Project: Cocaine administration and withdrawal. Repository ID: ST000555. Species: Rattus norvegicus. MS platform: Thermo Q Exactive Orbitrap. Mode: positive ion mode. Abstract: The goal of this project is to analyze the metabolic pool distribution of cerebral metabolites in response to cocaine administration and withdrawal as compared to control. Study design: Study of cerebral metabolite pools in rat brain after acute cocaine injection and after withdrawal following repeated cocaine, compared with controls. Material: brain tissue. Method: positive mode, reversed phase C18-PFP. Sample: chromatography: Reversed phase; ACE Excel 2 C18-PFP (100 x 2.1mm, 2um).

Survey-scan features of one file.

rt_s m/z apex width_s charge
151 360.0 2.4e5 2 1
152 169.2 7.6e6 2 -
152 186.0 2.4e6 3 -
152 170.2 1.9e6 2 1
152 336.8 9.0e5 2 1
152 187.0 6.9e5 2 1
152 359.0 4.0e5 2 -
152 191.2 1.9e5 2 -
152 358.0 1.5e5 2 -
152 364.2 1.4e5 2 -
152 168.2 1.4e6 2 -
152 573.8 2.9e5 2 1
152 353.8 2.9e5 3 1
152 724.0 2.6e5 2 -
152 374.9 1.9e5 1 -
152 536.1 1.6e5 2 -
152 596.8 1.5e5 2 -
153 352.9 5.1e5 2 -
153 352.1 3.7e5 2 -
153 261.2 2.6e5 2 1
153 724.6 1.4e5 3 1
153 185.1 5.5e6 3 -
153 368.8 2.2e6 2 1
153 202.0 9.4e5 3 1
153 390.9 2.5e5 2 1
153 606.2 1.8e5 3 -
153 634.6 1.3e5 3 -
154 368.0 5.6e5 2 -
154 385.6 1.9e5 2 1
154 184.3 2.7e5 4 -
154 201.3 2.7e5 3 -
155 118.2 2.6e5 178 -
155 150.2 1.8e5 9 -
155 481.2 1.5e5 2 -
155 585.6 1.6e5 2 -
155 531.6 1.3e5 3 -
155 194.1 1.6e5 4 -
156 415.7 5.3e5 2 1
156 357.1 4.4e5 2 1
156 566.9 2.3e5 3 -
